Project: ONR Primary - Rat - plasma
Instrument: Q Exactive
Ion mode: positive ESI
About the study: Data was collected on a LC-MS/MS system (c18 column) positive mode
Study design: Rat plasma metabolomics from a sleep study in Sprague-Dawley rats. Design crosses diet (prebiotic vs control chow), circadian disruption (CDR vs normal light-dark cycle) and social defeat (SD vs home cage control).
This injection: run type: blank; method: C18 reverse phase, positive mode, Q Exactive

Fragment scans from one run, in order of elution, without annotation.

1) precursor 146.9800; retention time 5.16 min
strong (>30%): 123.9644
medium (5-30%): 124.0149 122.0192 105.9537 64.9276
weak (<5%): 128.9498 123.0229

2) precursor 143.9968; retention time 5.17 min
strong (>30%): 122.0193 121.9662 84.9599
medium (5-30%): 120.9810 120.9651 120.0236 103.9558 102.9703 97.0078 88.0232 79.0180 62.9295 60.9581
weak (<5%): 78.9972

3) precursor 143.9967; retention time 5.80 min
strong (>30%): 122.0192 121.9662 88.0232 84.9598 79.0180
medium (5-30%): 120.9645 120.0238 103.9558 102.9704 97.0076 70.0128 62.9294 60.9581 56.9651

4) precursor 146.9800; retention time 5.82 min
strong (>30%): 123.9643
medium (5-30%): 124.0150 105.9538 64.9276
weak (<5%): 146.9803 121.9661 64.9551

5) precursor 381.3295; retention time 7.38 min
strong (>30%): 381.3287
medium (5-30%): 333.1632 243.8497 235.8501 235.1311 145.0426 129.0482

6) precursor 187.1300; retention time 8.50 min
strong (>30%): 122.9647 88.0217
medium (5-30%): 145.9803 143.1117 123.9646 83.0855 59.9020

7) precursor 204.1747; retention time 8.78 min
strong (>30%): 204.1748 131.9743 113.9637
medium (5-30%): 187.1482 154.9902 112.9667 72.9374
weak (<5%): 148.1123 145.1011

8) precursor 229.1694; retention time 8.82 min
strong (>30%): 229.1700
medium (5-30%): 211.1265
weak (<5%): 50.8970

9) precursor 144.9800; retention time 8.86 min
strong (>30%): 121.9662
medium (5-30%): 103.9556 62.9295
weak (<5%): 144.9821

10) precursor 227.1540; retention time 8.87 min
strong (>30%): 227.1544 90.9768
weak (<5%): 189.1559 111.1165 97.1013

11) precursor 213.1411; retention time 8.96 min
strong (>30%): 213.1405 149.9404 131.9298
medium (5-30%): 172.9565 167.9506 145.0430 90.9033
weak (<5%): 197.1110 148.9436 129.0475 88.0757

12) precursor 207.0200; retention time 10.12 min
strong (>30%): 133.9748 115.9641
medium (5-30%): 184.0015 165.9909 116.9718
weak (<5%): 156.9910

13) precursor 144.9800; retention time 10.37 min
strong (>30%): 121.9662
medium (5-30%): 103.9556 62.9295
weak (<5%): 144.9825

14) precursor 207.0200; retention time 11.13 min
strong (>30%): 133.9745 115.9641
medium (5-30%): 184.0013 165.9906
weak (<5%): 156.9904 116.9719

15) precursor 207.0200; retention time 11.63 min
strong (>30%): 133.9747 115.9641
medium (5-30%): 184.0017 165.9909
weak (<5%): 138.9798

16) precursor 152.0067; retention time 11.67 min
strong (>30%): 97.0096 88.0042
medium (5-30%): 142.1333 138.9798 133.9745 115.9638 111.0201 100.0139 98.0073 90.0521 89.0020 78.9992

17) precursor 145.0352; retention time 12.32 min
strong (>30%): 122.0192 121.9661
medium (5-30%): 97.0077 84.9598 62.9294
weak (<5%): 126.9552 104.0086 103.9553 102.9701
